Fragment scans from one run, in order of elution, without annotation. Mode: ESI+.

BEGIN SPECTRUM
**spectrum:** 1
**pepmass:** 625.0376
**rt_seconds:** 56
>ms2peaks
393.9713/3
455.9879/2
475.9949/3
477.9897/5
540.0061/11
558.0169/4
622.0291/100
623.0321/19
END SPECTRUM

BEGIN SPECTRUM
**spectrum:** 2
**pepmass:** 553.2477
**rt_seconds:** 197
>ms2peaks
437.2298/2
495.2420/23
496.2493/6
553.2469/100
END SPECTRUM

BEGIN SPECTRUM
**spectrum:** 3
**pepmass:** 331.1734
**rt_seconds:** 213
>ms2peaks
215.1292/4
273.1673/16
331.1738/100
END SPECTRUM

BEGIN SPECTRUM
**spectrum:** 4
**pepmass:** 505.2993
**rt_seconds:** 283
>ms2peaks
447.2903/10
505.2990/100
END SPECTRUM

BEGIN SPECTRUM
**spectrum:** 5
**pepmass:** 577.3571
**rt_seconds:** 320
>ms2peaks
505.3341/35
506.3389/10
507.3379/2
577.3574/100
END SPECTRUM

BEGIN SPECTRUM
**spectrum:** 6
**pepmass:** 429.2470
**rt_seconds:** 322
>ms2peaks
329.1946/3
331.1734/2
371.2407/19
372.2426/4
373.2490/2
387.1969/5
429.2467/100
END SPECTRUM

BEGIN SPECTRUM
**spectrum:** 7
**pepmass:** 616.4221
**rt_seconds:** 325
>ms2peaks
117.0563/35
288.9272/10
331.9560/14
393.9677/24
413.9856/10
415.9761/10
416.9570/9
455.9888/18
457.9778/10
475.9909/24
477.9902/30
540.0062/100
558.0162/41
563.3828/15
END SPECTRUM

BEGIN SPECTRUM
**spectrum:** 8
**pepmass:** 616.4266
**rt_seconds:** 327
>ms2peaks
351.9650/10
393.9730/29
413.9678/11
415.9756/19
455.9864/18
475.9914/20
477.9927/38
540.0062/100
558.0129/39
END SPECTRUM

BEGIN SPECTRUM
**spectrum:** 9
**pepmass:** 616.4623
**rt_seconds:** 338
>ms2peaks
117.0905/32
131.0706/18
175.1340/22
290.9283/8
331.9591/22
351.9635/9
353.9540/7
393.9698/30
411.9873/7
413.9718/12
415.9760/20
455.9862/26
457.9891/9
475.9975/34
477.9865/34
540.0049/100
558.0172/31
602.0225/7
616.4589/8
END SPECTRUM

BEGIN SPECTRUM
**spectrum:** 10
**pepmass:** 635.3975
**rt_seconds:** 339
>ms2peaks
563.3770/17
564.3756/5
565.3756/2
635.3992/100
END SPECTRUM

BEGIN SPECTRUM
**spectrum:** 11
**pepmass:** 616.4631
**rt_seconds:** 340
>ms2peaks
115.0821/11
117.0914/43
131.0708/19
175.1350/28
233.1759/15
287.9510/9
289.9397/10
292.9226/10
329.9606/9
331.9595/16
351.9583/11
371.9677/11
393.9707/23
411.9828/9
415.9729/20
455.9869/23
457.9839/9
475.9919/27
477.9911/40
540.0076/100
558.0182/46
END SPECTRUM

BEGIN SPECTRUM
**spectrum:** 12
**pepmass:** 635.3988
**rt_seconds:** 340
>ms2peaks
563.3791/15
564.3824/7
565.3801/2
635.3986/100
END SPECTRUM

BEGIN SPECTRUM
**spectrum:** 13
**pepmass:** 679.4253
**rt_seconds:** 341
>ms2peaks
621.4188/3
679.4238/100
END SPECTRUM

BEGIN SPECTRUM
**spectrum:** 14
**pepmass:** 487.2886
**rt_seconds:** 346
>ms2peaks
429.2794/20
430.2834/5
445.2472/4
487.2874/100
END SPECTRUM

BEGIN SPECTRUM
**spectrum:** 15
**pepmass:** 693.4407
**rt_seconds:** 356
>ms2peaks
621.4180/11
691.3539/5
691.8740/6
693.4418/100
END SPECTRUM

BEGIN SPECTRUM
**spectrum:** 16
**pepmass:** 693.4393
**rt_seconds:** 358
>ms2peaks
621.4158/14
622.0266/2
622.4189/4
693.4415/100
END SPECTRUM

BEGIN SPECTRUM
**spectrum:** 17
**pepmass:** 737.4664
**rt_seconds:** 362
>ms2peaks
737.4647/100
END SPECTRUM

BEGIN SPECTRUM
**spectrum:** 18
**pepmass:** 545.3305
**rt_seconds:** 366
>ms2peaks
487.3245/13
488.3270/4
503.2849/2
545.3317/100
END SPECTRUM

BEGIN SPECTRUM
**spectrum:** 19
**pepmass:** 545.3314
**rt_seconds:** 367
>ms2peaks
361.2773/5
487.3242/21
488.3333/7
545.3319/100
END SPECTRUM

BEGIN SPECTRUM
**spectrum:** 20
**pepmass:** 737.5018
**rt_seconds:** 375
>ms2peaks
735.4118/1
737.5016/100
END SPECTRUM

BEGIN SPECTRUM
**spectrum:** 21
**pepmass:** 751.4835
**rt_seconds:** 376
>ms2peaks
679.4581/5
680.4625/3
751.4821/100
END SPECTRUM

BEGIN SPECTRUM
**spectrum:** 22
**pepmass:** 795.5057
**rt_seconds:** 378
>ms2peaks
711.9275/1
753.4635/1
795.5083/100
END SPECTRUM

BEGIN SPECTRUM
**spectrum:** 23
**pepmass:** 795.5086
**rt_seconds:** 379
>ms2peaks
717.3814/2
729.9321/4
795.5072/100
END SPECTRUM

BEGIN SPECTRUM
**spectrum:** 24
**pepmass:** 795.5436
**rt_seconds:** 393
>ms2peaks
117.0940/1
795.5427/100
END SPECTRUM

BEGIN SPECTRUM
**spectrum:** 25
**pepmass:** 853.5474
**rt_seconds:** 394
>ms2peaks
117.0548/2
853.5485/100
END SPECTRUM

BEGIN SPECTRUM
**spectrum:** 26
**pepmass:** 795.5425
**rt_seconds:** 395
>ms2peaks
729.9337/1
795.5434/100
END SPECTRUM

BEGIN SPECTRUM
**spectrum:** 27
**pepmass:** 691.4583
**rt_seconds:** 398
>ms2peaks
622.0203/4
691.4606/100
END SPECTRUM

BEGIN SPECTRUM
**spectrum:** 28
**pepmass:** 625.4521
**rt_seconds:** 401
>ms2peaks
393.9706/3
455.9882/2
475.9950/3
477.9898/5
540.0062/12
541.0092/3
558.0179/4
622.0295/100
623.0324/25
END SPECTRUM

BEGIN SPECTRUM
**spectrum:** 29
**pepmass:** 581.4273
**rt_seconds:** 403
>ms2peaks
81.0735/4
99.0823/35
115.0758/26
117.0938/7
157.1237/100
158.1262/7
215.1661/3
END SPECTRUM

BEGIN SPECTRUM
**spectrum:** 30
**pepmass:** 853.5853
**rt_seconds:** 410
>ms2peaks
853.5866/100
END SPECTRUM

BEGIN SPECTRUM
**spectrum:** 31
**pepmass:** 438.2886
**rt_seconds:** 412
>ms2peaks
203.1144/11
232.1348/9
435.2814/11
436.2806/5
438.2892/100
END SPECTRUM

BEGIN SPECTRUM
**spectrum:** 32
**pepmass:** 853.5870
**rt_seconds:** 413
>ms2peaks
117.0908/1
853.5871/100
END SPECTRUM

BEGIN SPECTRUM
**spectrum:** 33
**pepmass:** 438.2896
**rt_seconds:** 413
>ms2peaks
203.1133/8
347.1760/5
435.2821/11
435.7834/13
438.2888/100
END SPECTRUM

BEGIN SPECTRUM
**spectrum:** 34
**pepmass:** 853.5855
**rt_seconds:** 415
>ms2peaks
851.5367/4
853.5862/100
END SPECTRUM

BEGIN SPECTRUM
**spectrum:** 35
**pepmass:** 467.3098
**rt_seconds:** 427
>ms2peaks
464.3036/6
464.8075/10
465.3096/3
467.3096/100
END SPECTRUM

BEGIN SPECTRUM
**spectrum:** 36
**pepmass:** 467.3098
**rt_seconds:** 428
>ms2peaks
203.1127/3
347.1713/2
383.1826/2
385.2318/5
401.2055/3
464.3016/6
464.8067/5
467.3101/100
END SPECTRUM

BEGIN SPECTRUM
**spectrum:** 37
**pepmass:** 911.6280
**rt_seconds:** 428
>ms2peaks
175.1330/1
911.6276/100
END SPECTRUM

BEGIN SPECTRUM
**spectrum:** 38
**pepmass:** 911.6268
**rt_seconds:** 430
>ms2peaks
117.0906/1
909.5697/1
911.6284/100
END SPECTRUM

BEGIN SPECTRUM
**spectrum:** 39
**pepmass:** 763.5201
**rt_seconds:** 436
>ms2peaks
763.5187/100
END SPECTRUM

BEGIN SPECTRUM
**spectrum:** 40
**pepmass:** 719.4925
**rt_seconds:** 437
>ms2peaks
677.4301/1
716.9676/1
719.4929/100
END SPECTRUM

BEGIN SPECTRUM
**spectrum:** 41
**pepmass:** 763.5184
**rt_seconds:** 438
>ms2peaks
763.5183/100
END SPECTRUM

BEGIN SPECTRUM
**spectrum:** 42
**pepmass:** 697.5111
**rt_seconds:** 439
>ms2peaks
81.0716/5
99.0823/25
101.0969/3
115.0770/26
117.0920/18
157.1233/100
158.1258/8
175.1338/5
215.1646/9
251.1864/4
694.4572/4
END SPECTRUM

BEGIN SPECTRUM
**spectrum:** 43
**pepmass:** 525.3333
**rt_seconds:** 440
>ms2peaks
194.0896/3
223.1064/2
252.1318/5
341.3144/2
496.3310/3
496.8272/3
525.3336/100
END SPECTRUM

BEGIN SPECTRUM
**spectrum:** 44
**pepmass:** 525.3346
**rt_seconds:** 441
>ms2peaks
223.1104/3
252.1293/4
341.3135/3
522.5947/3
525.3333/100
END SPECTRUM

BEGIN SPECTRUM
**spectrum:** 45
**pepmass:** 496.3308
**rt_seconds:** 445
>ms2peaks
117.0923/2
281.1717/1
310.1897/1
464.2992/1
493.3187/3
493.8156/2
496.3315/100
END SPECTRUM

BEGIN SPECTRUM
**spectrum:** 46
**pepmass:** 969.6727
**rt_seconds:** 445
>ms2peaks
117.0945/1
967.6210/1
969.6707/100
END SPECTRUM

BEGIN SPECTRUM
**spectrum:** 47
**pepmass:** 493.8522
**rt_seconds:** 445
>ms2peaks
203.1116/100
232.1354/55
347.1728/53
405.2198/55
END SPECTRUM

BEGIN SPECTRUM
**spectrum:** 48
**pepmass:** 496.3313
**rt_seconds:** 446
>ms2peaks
117.0907/1
203.1157/2
249.1019/1
429.2887/1
493.3191/4
493.8232/3
494.3180/1
496.3314/100
END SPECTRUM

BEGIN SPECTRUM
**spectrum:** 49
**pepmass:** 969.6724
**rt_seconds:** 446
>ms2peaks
967.6129/2
969.6707/100
END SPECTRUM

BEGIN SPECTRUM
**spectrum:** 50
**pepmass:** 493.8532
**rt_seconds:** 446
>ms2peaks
117.0945/100
232.1416/69
307.1502/66
347.1765/61
405.2284/62
464.2995/68
END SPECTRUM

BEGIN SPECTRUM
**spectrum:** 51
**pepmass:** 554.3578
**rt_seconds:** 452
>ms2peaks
117.0557/4
554.3567/100
END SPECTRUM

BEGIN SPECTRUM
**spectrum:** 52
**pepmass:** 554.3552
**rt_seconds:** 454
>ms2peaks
117.0550/3
223.1135/4
525.3549/3
525.8481/3
551.6317/3
554.3563/100
END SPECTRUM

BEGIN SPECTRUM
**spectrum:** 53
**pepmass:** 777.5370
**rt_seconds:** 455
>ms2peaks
777.3931/1
777.5350/100
END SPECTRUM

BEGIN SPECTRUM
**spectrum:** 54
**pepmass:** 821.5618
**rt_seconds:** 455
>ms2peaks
325.2152/2
691.3323/2
761.4036/5
762.4126/3
818.5227/2
819.0316/2
819.5366/2
821.5621/100
END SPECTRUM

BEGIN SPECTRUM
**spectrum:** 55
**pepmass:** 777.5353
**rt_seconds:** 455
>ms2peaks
777.5358/100
END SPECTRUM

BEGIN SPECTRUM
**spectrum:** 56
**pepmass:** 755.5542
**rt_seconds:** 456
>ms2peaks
81.0714/5
99.0822/35
115.0770/27
116.0808/6
117.0953/12
157.1235/100
158.1278/15
161.0611/6
175.1329/8
215.1667/16
269.1556/16
325.2142/11
END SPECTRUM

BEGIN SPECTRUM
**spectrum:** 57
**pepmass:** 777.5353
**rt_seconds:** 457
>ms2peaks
777.5353/100
END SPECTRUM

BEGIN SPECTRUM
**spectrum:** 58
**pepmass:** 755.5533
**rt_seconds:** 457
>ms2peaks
59.0535/2
81.0701/4
99.0820/29
100.0868/2
101.0957/3
115.0777/25
117.0921/10
157.1234/100
158.1276/12
175.1352/5
215.1652/11
216.1708/2
233.1765/3
251.1890/2
752.4955/5
752.9843/4
END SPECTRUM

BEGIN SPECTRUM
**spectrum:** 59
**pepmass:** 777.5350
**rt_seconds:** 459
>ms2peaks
777.5354/100
END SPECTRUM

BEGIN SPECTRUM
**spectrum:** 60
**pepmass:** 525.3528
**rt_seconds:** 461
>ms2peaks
117.0932/1
175.1364/1
203.1119/1
252.1497/1
331.2224/1
341.3069/1
522.3404/2
522.8453/2
523.3493/1
525.3523/100
END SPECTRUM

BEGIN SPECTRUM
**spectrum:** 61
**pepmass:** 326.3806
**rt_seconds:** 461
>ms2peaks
184.2081/3
186.2239/18
187.2262/4
326.3805/100
END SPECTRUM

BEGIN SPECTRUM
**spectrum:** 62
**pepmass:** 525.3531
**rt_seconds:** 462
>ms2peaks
117.0909/1
203.1163/1
233.1774/1
313.2003/1
331.2114/1
347.1689/1
371.2418/1
447.2909/1
522.3476/2
522.8409/3
523.3500/1
525.3529/100
END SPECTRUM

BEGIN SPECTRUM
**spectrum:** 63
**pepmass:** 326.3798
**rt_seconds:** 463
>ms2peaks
184.2054/5
186.2226/20
187.2266/3
326.3804/100
END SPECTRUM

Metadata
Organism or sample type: Mus musculus
Instrument: impact
Run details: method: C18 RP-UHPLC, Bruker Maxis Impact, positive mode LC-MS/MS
